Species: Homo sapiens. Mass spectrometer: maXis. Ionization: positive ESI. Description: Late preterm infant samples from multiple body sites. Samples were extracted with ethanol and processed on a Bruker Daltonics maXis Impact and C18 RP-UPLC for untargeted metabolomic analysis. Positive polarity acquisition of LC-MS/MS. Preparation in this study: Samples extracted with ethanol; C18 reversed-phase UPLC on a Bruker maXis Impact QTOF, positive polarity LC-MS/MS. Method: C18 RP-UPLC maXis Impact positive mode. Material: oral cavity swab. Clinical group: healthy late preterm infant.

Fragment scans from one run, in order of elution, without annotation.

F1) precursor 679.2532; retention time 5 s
367.1449 4
366.1402 26
365.1374 100
338.1094 10
337.1050 51

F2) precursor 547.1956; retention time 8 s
339.1110 3
338.1093 21
337.1051 100
233.0780 11

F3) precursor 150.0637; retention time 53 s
106.0398 8
105.0357 100
95.0501 34
77.0394 17

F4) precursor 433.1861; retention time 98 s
261.1087 3
234.0820 15
233.0790 100
225.1123 3
223.0944 37
149.0591 7
105.0345 5

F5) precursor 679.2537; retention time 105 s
366.1397 21
365.1375 100
338.1085 11
337.1054 54

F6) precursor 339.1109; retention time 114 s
339.1157 7
337.1075 100
261.0378 6
219.0259 4
215.0238 12
181.0491 5
178.9972 5
163.0779 22
105.0346 39

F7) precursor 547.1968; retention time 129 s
339.1138 4
338.1105 20
337.1061 100
233.0797 11

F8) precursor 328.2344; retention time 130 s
267.0557 5
235.0495 5
221.0701 13
217.0366 5
215.0249 5
203.0577 8
197.0123 6
149.0602 100
105.0338 25

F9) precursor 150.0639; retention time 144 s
150.0646 4
106.0476 7
106.0372 5
105.0356 100
95.0500 38
77.0389 20

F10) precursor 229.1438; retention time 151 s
215.0261 5
150.0941 7
149.0605 12
122.0982 3
115.0539 3
109.0664 4
107.0746 6
105.0350 11
99.0440 9
96.0539 3
95.0497 10
84.0819 100
79.0566 4

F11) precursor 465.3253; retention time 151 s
252.1288 11
251.1262 39
234.1719 24
233.1663 100
233.1134 4
233.0793 4
84.0815 35

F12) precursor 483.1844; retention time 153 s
483.1836 100
481.1729 100
349.1283 5
317.0907 6
303.0871 11
267.1242 5
251.1290 17
241.1417 7
233.0765 4
215.0221 6
185.0874 7
151.0396 7

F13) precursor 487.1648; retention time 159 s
303.0716 5
302.0779 19
301.0744 100
210.0842 4
209.0805 39

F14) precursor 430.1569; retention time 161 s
430.1574 11
387.1665 4
386.1657 19
318.1138 4
317.1081 31
280.0941 9
279.0924 59
263.0861 6
259.0285 3
245.1270 5
244.1230 19
241.1423 5
216.1211 3
215.1203 20
213.1140 4
205.0468 5
204.0449 54
201.1405 8
200.1301 8
199.1241 21
186.0342 8
156.0124 19
152.0712 6
146.0613 6
132.0818 5
130.0654 21
124.0877 30
109.0845 8
108.0815 100
108.0446 8
80.0506 3

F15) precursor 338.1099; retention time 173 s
338.1107 100
285.0672 17
257.0483 18
253.0407 19
237.0279 24
215.0253 31
181.0513 62
171.1145 22
167.0833 24
166.0870 96
149.0628 29
143.1186 40
120.0825 86
105.0332 35
72.0818 43

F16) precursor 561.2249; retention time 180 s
405.1468 6
389.1414 4
388.1377 18
387.1348 100
337.1073 7
250.0696 7
249.0662 83
232.0588 3
231.0552 40
213.0455 10

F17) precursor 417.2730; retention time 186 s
415.1655 5
247.0498 4
239.0897 6
235.0871 40
233.0748 8
233.0493 4
231.1720 14
231.0315 5
217.0768 21
215.0573 5
205.0837 4
199.0645 7
187.1087 30
185.1676 12
181.0433 4
167.0690 4
163.0788 4
163.0401 4
160.1191 10
159.1145 100
149.0620 4
132.1041 8
114.0953 5
105.0346 5
86.0988 9
72.0832 13

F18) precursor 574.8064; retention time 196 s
542.3011 6
498.2710 6
488.3113 7
429.7452 9
429.2454 11
429.2108 6
370.1717 8
367.1426 5
366.1437 14
365.1381 76
349.1627 5
338.1109 17
337.1071 100
307.1540 20
292.1301 15
275.0825 12
265.1434 9
265.1069 15
263.1271 10
262.1200 7
261.1095 39
250.1170 11
249.1134 13
247.0862 6
240.1358 6
240.0840 12
233.0798 14
205.0971 27
185.0929 10
177.1033 10
167.0742 11
157.0980 9
149.0603 7
129.1032 11
120.0816 54
86.0980 10

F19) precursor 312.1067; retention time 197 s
240.0875 3
181.0518 4
167.0719 23
151.0414 8
149.0609 100
116.9849 4
105.0346 41
98.9763 6

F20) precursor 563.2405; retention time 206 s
563.2387 7
320.1121 13
319.1087 100
302.1020 5
301.0980 36
263.0822 23
247.0944 3
245.0714 12
227.0612 3

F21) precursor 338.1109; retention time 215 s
338.1110 58
336.1863 23
267.1609 28
263.0829 38
249.1453 29
215.0215 40
197.0118 31
195.1002 23
183.0857 23
177.0919 31
167.0716 100
161.0658 32
153.0561 23
123.0813 26
119.0879 26
111.0797 24
111.0455 24
109.0674 28
107.0860 23
105.0319 34

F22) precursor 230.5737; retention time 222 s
216.0282 8
215.0246 83
198.0173 5
197.0140 57
181.0403 4
180.0072 3
179.0035 31
163.0296 6
160.9925 12
150.0653 7
149.0612 42
145.0180 3
106.0391 10
105.0351 100
95.0506 11
77.0401 9

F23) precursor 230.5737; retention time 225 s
216.0267 8
215.0247 87
198.0172 4
197.0138 56
181.0396 4
179.0030 30
163.0280 5
160.9924 14
150.0649 5
149.0611 43
106.0381 9
105.0350 100
95.0501 11
77.0397 9

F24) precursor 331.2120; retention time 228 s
331.2123 90
329.1981 8
215.0242 3
197.0134 3
181.0514 3
150.0642 11
149.0614 100
105.0346 29

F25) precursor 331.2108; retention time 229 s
331.2129 43
329.1969 6
150.0659 10
149.0615 100
106.0390 3
105.0349 31

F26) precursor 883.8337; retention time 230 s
863.4866 38
862.4836 80
804.4428 50
753.9166 44
753.4150 46
745.4110 33
744.9109 40
744.4089 39
730.4115 32
729.4089 69
638.8609 37
589.8295 45
589.3257 66
572.8366 66
572.3349 100
541.3012 34
540.7988 46
448.2331 55
445.2701 35
426.2382 55
415.2575 34
365.2097 51
341.2208 41
298.1780 47
282.1840 53
280.1679 90
252.1110 38
230.1156 57
227.1772 61
211.1462 56
205.1200 98
199.1820 62
197.1300 50
183.1512 61
169.1355 59
136.0767 54

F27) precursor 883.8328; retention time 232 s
863.4879 40
862.4854 73
804.4421 49
753.9182 43
753.4196 36
744.4115 36
730.4124 35
729.4073 78
638.8634 39
615.3654 36
589.8264 50
589.3270 75
572.8374 65
572.3340 100
540.8004 54
470.2770 36
448.2332 59
445.2691 41
426.2376 67
415.2578 38
365.2097 49
341.2210 42
298.1776 51
282.1835 49
280.1678 94
252.1120 47
230.1153 61
227.1771 65
211.1465 61
205.1202 97
199.1821 75
197.1295 58
183.1508 67
169.1348 81
136.0771 65
110.0723 36

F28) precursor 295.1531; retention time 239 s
295.1544 100
293.1709 4
293.1369 3
285.0699 4
277.1392 3
277.1048 4
275.0614 4
259.0885 8
239.0376 3
233.0342 4
216.0272 3
215.0240 30
201.0478 3
201.0235 6
197.0148 15
179.0029 6
175.1139 3
160.9926 3
151.1120 3
149.0980 7
149.0136 3
147.0836 3
145.1024 4
139.0751 3
135.1193 3
133.1034 6
125.0972 4
125.0599 5
123.0816 4
111.0788 3
105.0707 3
105.0381 8
97.0675 4
95.0866 3
95.0507 3
93.0697 3

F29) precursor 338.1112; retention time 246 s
338.1116 100
336.1913 60
335.1763 30
322.2133 21
215.0275 63
197.1301 21
197.0129 33
193.1227 31
181.0475 25
179.0040 27
165.0912 27
163.0789 28
160.9840 21
153.0922 21
151.1149 29
149.0976 36
149.0615 20
147.0841 23
146.1063 24
145.1029 35
141.0923 23
139.0761 21
137.0989 33
137.0634 20
135.0830 37
132.0934 20
131.0878 20
125.0975 24
123.0812 32
121.1019 33
109.0697 23
105.0717 38
105.0340 52
95.0513 30

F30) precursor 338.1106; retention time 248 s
338.1078 92
336.1824 74
335.1857 100
285.0701 51
279.1598 54
215.0226 48
197.0150 44
163.1102 30
151.0752 46
149.0702 40
149.0543 28
147.0793 35
137.0632 29
135.0778 28
133.1015 38
127.0787 28
123.0825 34
123.0478 28
121.0666 38
111.0820 38
109.0632 36
107.0490 60
105.0347 37
95.0841 29
95.0508 43

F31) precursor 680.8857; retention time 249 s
369.2227 5
369.1936 4
367.2133 6
367.1743 4
367.1443 6
366.1424 23
365.1974 13
365.1385 100
363.1805 4
338.1125 8
337.1075 57
301.0955 3
245.1330 4
217.1355 7
120.0810 7

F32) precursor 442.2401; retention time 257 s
440.2731 6
440.2382 5
439.2579 10
439.2031 11
387.2124 4
341.2076 4
295.1203 3
285.1027 3
265.1071 4
234.0840 11
233.0809 100
227.1385 4
209.0754 4
202.1122 3
191.1081 5
183.1026 4
180.9946 3
179.0754 4
173.1372 4
172.1360 27
165.0933 4
163.0779 5
155.0737 4
153.0954 6
149.0983 5
149.0612 5
147.1155 3
147.0844 3
141.0939 4
135.0816 5
125.0976 4
123.0830 3
109.0657 6
105.0334 7

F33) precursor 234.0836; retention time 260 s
215.0241 23
197.0138 6
172.0510 5
143.1295 7
142.1236 100
136.0534 38
105.0349 11

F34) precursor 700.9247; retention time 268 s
662.4224 7
575.3790 6
574.3743 23
561.8596 4
546.3770 5
534.3679 6
504.2494 6
486.2405 8
452.2874 11
449.3070 5
421.2844 10
393.2886 4
378.1933 5
377.1942 20
376.1926 100
376.1375 4
365.2401 10
364.2353 34
341.2546 4
324.2319 12
312.1953 7
308.1986 5
279.1395 29
252.1542 7
251.1511 41
242.1514 4
234.1264 7
223.1558 7
215.1439 4
211.1448 40
184.1516 4
183.1507 33
166.0550 48
101.0722 4
86.0974 7
70.0664 4

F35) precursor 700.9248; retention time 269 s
662.4230 9
575.3812 8
574.3732 17
534.3676 5
504.2525 6
487.2246 4
452.2916 11
421.2851 8
407.0558 4
393.2822 4
392.7604 4
389.1898 4
378.1889 5
377.1934 18
376.1924 100
365.2392 9
364.2358 38
336.2194 4
324.2312 12
312.1938 5
280.1430 4
279.1403 26
261.1342 4
252.1544 7
251.1505 44
234.1253 10
223.1580 9
212.1495 6
211.1450 33
183.1505 38
167.0583 5
166.0550 43
110.0732 4
101.0713 5
86.0969 5
70.0665 4

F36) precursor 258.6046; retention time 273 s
233.0342 4
229.0401 5
216.0274 8
215.0242 81
211.0300 6
209.0706 4
198.0172 4
197.0135 60
191.0607 3
179.0025 31
164.0794 4
163.0762 31
160.9922 13
151.0293 4
106.0378 10
105.0345 100
95.0494 5
77.0404 3

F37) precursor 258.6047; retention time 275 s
233.0356 4
229.0398 3
216.0271 7
215.0241 62
211.0277 6
198.0178 4
197.0138 45
179.0027 24
164.0792 5
163.0759 24
160.9921 12
106.0376 9
105.0345 100
95.0500 4
77.0397 3

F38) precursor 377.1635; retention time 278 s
319.0494 3
314.0997 4
313.0968 27
296.0906 8
295.0868 49
277.0764 9
259.1053 5
258.1030 100
255.0560 6
233.0344 4
216.0273 5
215.0240 67
209.0692 12
206.0894 12
197.0847 23
197.0130 42
191.0605 10
179.0025 21
173.0490 4
163.0769 3
160.9919 8
145.0709 9
105.0346 22

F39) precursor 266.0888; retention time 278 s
254.0213 4
253.0153 37
235.0043 5
230.9957 10
229.9884 4
215.0269 3
213.9898 3
212.9850 25
209.0278 28
207.0310 7
205.0157 8
200.9868 5
195.9809 3
194.9758 6
191.0177 9
187.0062 6
182.9742 4
169.9996 6
168.9953 60
166.9985 4
164.9633 5
163.0776 9
154.9818 4
151.9872 11
150.9849 100
148.9900 23
146.9932 3
146.9693 3
134.9883 4
132.9745 9
130.9789 7
106.0388 3
105.0342 59
95.0493 10
81.0328 3

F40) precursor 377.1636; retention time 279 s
319.0485 4
314.0992 5
313.0972 34
296.0909 8
295.0865 54
277.0753 9
259.1058 4
258.1031 100
255.0551 6
233.0334 6
216.0275 5
215.0237 79
209.0698 12
207.0556 4
206.0888 13
198.0171 4
197.0841 22
197.0131 49
191.0603 11
189.0452 4
179.0028 24
173.0495 4
163.0755 4
160.9925 11
154.0755 4
145.0716 8
105.0338 28
